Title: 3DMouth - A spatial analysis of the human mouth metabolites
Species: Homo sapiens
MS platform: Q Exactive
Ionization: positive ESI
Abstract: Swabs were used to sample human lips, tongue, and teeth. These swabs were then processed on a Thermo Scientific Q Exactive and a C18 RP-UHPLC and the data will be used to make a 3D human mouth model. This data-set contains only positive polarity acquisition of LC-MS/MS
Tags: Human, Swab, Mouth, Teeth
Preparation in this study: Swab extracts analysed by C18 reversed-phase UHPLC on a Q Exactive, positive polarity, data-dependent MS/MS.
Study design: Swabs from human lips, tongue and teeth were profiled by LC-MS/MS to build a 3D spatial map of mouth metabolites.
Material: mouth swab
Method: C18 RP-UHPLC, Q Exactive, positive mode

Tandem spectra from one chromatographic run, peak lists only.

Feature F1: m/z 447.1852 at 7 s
strong (>30%): 111.046 155.070 173.083 217.111
medium (5-30%): 91.059 103.040 169.052 171.068 215.094 231.089 250.150 335.308

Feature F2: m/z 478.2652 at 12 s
strong (>30%): 155.070 433.207 478.265
medium (5-30%): 156.075 173.083 217.110 389.184 434.215
weak (<5%): 111.046

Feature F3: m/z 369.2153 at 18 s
strong (>30%): 158.118 176.128 238.120
medium (5-30%): 114.092 177.132 194.094 202.144 239.124 240.117 289.212 369.215
weak (<5%): 132.102 159.121 196.091 203.147 245.186 290.215

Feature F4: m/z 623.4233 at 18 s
strong (>30%): 158.118 289.212
medium (5-30%): 114.092 159.121 290.215

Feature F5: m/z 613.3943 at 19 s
strong (>30%): 289.212
medium (5-30%): 158.118 289.181 290.215

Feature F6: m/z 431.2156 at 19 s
strong (>30%): 176.128 202.144
medium (5-30%): 90.055 114.092 155.070 158.118 177.132 203.147 289.212 300.120 365.105 431.215
weak (<5%): 111.044 173.081 217.107 267.045 290.215

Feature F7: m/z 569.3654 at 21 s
strong (>30%): 114.092 158.118 289.212
medium (5-30%): 115.095 159.121 245.186 290.215
weak (<5%): 176.128 246.189

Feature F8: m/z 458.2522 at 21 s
strong (>30%): 114.092 126.022 158.118 176.128 202.144 289.212 327.158 458.253
medium (5-30%): 132.102 145.110 159.121 203.147 290.215 328.161
weak (<5%): 85.029 118.087 145.049 177.132 283.132 329.156

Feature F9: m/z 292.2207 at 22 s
strong (>30%): 114.092 115.095 158.118 159.121 160.123
medium (5-30%): 116.071 116.097 161.125 292.221
weak (<5%): 80.050 117.099 123.097 167.123

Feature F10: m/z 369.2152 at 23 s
strong (>30%): 158.118 176.128 238.120 289.212
medium (5-30%): 114.092 177.132 194.094 202.144 239.124 240.117 245.186 369.215
weak (<5%): 107.026 132.102 153.107 159.121 196.091 203.147 290.215

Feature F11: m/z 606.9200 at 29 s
strong (>30%): 136.062
medium (5-30%): 137.066 164.057 330.853 464.892 560.915
weak (<5%): 97.030 152.057 178.075 231.079 312.055 329.844 347.855 348.863 407.857 446.890 475.894 578.926

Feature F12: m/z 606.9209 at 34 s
strong (>30%): 136.062
medium (5-30%): 137.066 164.057 330.847 464.893 560.914
weak (<5%): 97.030 178.074 231.078 312.055 347.856 348.863 407.858 475.894 561.925 578.936

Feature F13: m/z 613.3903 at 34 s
strong (>30%): 158.118 289.212
medium (5-30%): 114.092 159.123 231.043 290.215 355.074
weak (<5%): 130.051 136.063 177.035 235.023

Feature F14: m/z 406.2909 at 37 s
strong (>30%): 158.117 289.212
medium (5-30%): 114.092 136.064 155.071 159.121 290.215 330.846 348.856 389.188

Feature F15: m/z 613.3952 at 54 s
strong (>30%): 158.118 289.212
medium (5-30%): 114.092 159.123 290.215
weak (<5%): 355.079

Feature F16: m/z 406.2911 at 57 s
strong (>30%): 158.118 289.212
medium (5-30%): 114.092 155.073 159.121 289.181 290.215
weak (<5%): 173.083 330.853 348.865 389.189

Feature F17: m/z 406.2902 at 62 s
strong (>30%): 158.118 289.212
medium (5-30%): 114.092 155.072 159.121 290.215 330.848
weak (<5%): 173.083 289.169 289.182 389.188

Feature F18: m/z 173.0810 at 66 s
strong (>30%): 111.046 114.093 129.057 155.073 173.084
medium (5-30%): 83.051 86.007 87.046 100.077 101.061 128.018 128.145 128.953 146.963 148.979 149.943 150.017 151.940 152.102 153.109 156.076 158.120

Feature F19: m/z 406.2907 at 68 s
strong (>30%): 158.118 289.212
medium (5-30%): 114.092 155.071 159.123 290.215 330.846 389.180
weak (<5%): 173.083

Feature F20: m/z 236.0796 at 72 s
strong (>30%): 193.097 213.923 236.080
medium (5-30%): 88.077 114.092 149.073 155.070 163.030 169.933 173.081 175.087 183.912 201.923 203.941 214.928 219.114 219.937 231.937
weak (<5%): 111.045 160.065 185.931 214.089

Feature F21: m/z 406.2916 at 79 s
strong (>30%): 114.092 158.118 289.212
medium (5-30%): 155.072 159.123 173.083 290.215 389.181
weak (<5%): 111.045 129.056 217.110 330.852 390.190

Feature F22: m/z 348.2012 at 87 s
strong (>30%): 114.092 348.202
medium (5-30%): 111.046 115.096 136.064 155.072 173.083
weak (<5%): 132.103 321.196

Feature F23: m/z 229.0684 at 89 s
strong (>30%): 197.042 229.068
medium (5-30%): 84.961 114.092 192.913 198.048 203.024 210.924 218.931
weak (<5%): 102.093 102.971 111.046 128.018 130.124 155.072 158.120 159.094 185.040 200.920 201.047

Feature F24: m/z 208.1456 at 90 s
strong (>30%): 100.076 149.073 191.081 203.938
medium (5-30%): 75.101 89.061 103.076 114.093 135.055 149.061 150.076 174.987 175.089 184.969 185.930 186.968 191.048 192.080 192.104 193.097
weak (<5%): 163.052 165.067

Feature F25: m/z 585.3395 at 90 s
strong (>30%): 114.093 158.118 219.076 341.160 585.339
medium (5-30%): 123.092 149.072 159.121 193.097 245.190 342.170
weak (<5%): 175.052 341.122

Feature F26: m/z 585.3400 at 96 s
strong (>30%): 114.092 158.118 219.076 341.161 585.339
medium (5-30%): 123.092 149.073 159.121 193.097 245.190 342.165
weak (<5%): 220.082

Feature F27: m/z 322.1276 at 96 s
strong (>30%): 155.070 173.081 217.107 322.127
medium (5-30%): 111.046 114.092 129.056 136.064 199.098 261.136
weak (<5%): 83.051 87.045 89.061 101.061 158.119 174.086 175.089 218.114 293.295

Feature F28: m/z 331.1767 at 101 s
strong (>30%): 122.060 123.092 183.113 209.092
medium (5-30%): 114.093 123.065 124.097 135.093 138.081 148.041 149.073 158.120 166.088 176.131 184.117 191.084 314.165
weak (<5%): 123.118 136.063 148.077 165.104 168.091

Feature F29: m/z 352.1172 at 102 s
strong (>30%): 352.116
medium (5-30%): 114.093
weak (<5%): 130.160 134.151 155.072 158.119 170.135 217.108 259.955

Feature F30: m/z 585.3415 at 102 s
strong (>30%): 114.092 158.118 219.076 341.160
medium (5-30%): 123.092 159.123 193.097 245.190 342.163 585.339
weak (<5%): 149.072 220.082 341.122

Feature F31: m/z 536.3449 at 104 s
strong (>30%): 114.092 158.117 219.076 292.165 536.343
medium (5-30%): 159.123 220.084 245.189 293.173
weak (<5%): 127.088 155.083 175.052 302.151 330.852 463.262

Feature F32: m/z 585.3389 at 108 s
strong (>30%): 114.092 158.117 305.147 341.160
medium (5-30%): 123.092 149.072 159.123 184.170 193.100 202.107 219.076 220.083 284.191 342.163
weak (<5%): 84.082 245.189

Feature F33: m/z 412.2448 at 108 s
strong (>30%): 412.244
medium (5-30%): 114.092 130.159 136.064 158.118 175.086 237.123
weak (<5%): 100.077 115.096 120.067 132.104 162.042 176.130 193.100 201.103 219.115 220.157 238.130 281.102 301.144 319.179 368.224

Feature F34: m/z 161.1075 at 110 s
strong (>30%): 139.982 161.107
medium (5-30%): 80.946 116.966 137.987 138.986
weak (<5%): 98.956 114.971 115.970 146.084

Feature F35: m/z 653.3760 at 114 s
strong (>30%): 114.092 158.118 175.087 653.375
medium (5-30%): 155.070 159.121
weak (<5%): 111.044 115.095 173.081 176.090 193.097 219.113 409.197

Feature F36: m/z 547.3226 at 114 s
strong (>30%): 114.092 155.070 158.118 547.323
medium (5-30%): 87.045 159.121 303.143
weak (<5%): 115.095 156.074 304.148

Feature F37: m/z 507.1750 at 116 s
strong (>30%): 273.064 291.075
medium (5-30%): 163.028 274.068
weak (<5%): 119.002 145.017 181.038 292.078 507.174

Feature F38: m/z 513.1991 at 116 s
strong (>30%): 279.081
medium (5-30%): 151.034 173.019 257.050 257.099 259.075 280.085
weak (<5%): 173.081 187.008 213.024 253.055 258.052 385.097

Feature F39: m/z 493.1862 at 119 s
strong (>30%): 259.075
medium (5-30%): 185.058 259.050 259.147 260.079 277.086
weak (<5%): 114.093 163.055 187.057 189.072 215.053 233.100 259.039 261.142 273.069

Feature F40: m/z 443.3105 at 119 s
strong (>30%): 114.092 158.118 199.133 443.311
medium (5-30%): 109.102 159.121 200.136 222.160
weak (<5%): 115.095

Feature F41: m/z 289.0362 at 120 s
strong (>30%): 114.092 158.117
medium (5-30%): 159.121
weak (<5%): 115.095 179.000

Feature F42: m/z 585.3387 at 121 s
strong (>30%): 114.092 158.118 219.076 341.161
medium (5-30%): 102.092 123.092 149.071 159.121 193.097 202.108 245.186 342.164
weak (<5%): 84.082 115.096 123.118 194.103 220.080

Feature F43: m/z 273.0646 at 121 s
strong (>30%): 114.092 163.028 170.154 273.064
medium (5-30%): 115.096 119.002 123.093 124.076 126.092 137.014 142.124 149.073 155.072 158.117 181.038
weak (<5%): 100.077 100.992 123.118 145.019 171.160 214.062 232.930

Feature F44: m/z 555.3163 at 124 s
strong (>30%): 289.152
medium (5-30%): 145.073 189.063 290.155

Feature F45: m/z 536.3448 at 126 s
strong (>30%): 114.092 158.118 219.076 292.165 536.344
medium (5-30%): 159.121 220.079 245.186 293.168
weak (<5%): 115.095 175.050 463.256

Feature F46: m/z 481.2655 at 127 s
strong (>30%): 114.092 158.118 237.087 481.270
medium (5-30%): 159.123 193.097 238.090 245.190
weak (<5%): 115.096 155.072 237.064

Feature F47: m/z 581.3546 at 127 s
strong (>30%): 114.092 158.118 237.087 581.355
medium (5-30%): 159.121 193.061 193.100 219.080 245.186 319.166
weak (<5%): 123.093 175.052 237.065 238.093 337.179

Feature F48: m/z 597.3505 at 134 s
strong (>30%): 114.092 158.118
medium (5-30%): 159.123 193.061 219.076 237.087 245.186 277.119 353.171 597.350
weak (<5%): 115.096 175.052 193.100 216.126 220.083 238.094 354.180

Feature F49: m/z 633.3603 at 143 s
strong (>30%): 114.092 158.118 633.359
medium (5-30%): 155.070 159.121 173.081 389.180
weak (<5%): 84.081 86.097 111.044 156.073 217.106 390.181

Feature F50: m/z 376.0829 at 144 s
strong (>30%): 179.000 236.080 266.045 271.026 288.029 289.036 376.081
medium (5-30%): 116.964 155.070 192.008 214.068 236.034 244.039 245.014 245.050 267.051 290.039 306.039 315.052 332.055 333.062 346.071

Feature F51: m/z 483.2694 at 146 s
strong (>30%): 167.081
medium (5-30%): 83.086 149.071 168.085 249.160
weak (<5%): 121.076 123.092 193.097 250.163

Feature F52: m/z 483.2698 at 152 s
strong (>30%): 167.082
medium (5-30%): 83.086 114.092 149.071 168.085 249.160
weak (<5%): 121.078 123.093 158.120 193.100 250.163

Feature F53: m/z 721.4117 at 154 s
strong (>30%): 114.092 158.118
medium (5-30%): 155.070 159.121 173.081 721.411
weak (<5%): 111.044 115.095 156.074 217.107 389.180 477.233

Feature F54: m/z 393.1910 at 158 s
strong (>30%): 393.191
medium (5-30%): 149.023 150.029 257.136
weak (<5%): 111.046 114.092 151.030 155.070 158.117 167.036 173.083 213.113 219.079 239.093 258.143 375.181

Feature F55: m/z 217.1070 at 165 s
strong (>30%): 111.044 155.070 173.081 217.107
medium (5-30%): 83.050 89.060 101.060 112.048 127.075 129.055 156.074 174.084 199.097
weak (<5%): 85.065 87.045 89.024

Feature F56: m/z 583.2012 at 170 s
strong (>30%): 303.095
medium (5-30%): 304.098
weak (<5%): 193.097

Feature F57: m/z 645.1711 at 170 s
strong (>30%): 163.028 191.023 365.065
medium (5-30%): 119.002 145.017 181.038 192.026 209.033 366.069 383.076
weak (<5%): 84.960 100.991 114.092 137.012 158.118 164.031 367.068 384.079

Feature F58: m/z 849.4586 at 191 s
strong (>30%): 114.092 158.118
medium (5-30%): 111.044 155.070 159.121 173.081 217.107 849.458
weak (<5%): 83.050 115.095 156.074 437.220 605.279

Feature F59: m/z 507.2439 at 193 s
strong (>30%): 111.044 129.055 155.070 173.081 217.107
medium (5-30%): 83.050 89.061 101.060 114.092 123.082 123.093 147.065 156.076 158.120 185.084 199.096 218.114 229.107 261.133 273.133 389.181 433.207

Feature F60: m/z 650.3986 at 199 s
strong (>30%): 89.060 103.076
medium (5-30%): 87.046 104.080 117.056 117.093 133.088 147.103 155.072 158.120 161.083 177.115 205.107 650.400
weak (<5%): 114.092 123.093 148.107 193.099 289.216

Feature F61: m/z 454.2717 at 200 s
strong (>30%): 155.070 156.074 173.081 217.107
medium (5-30%): 83.050 89.060 101.060 111.044 112.048 129.055 133.086 157.075 174.084 175.086 218.110 219.112 220.115 261.133 305.159 435.212 436.215 437.238

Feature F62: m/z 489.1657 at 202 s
strong (>30%): 251.080 273.064 361.117 489.165
medium (5-30%): 145.017 163.028 181.038 252.083 255.054 291.075 317.091 362.120
weak (<5%): 207.054 274.068

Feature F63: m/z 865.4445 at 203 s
strong (>30%): 123.092 167.081 315.145
medium (5-30%): 124.095 149.071 168.085 316.148 397.223 398.226
weak (<5%): 83.086 108.068 297.135 415.233
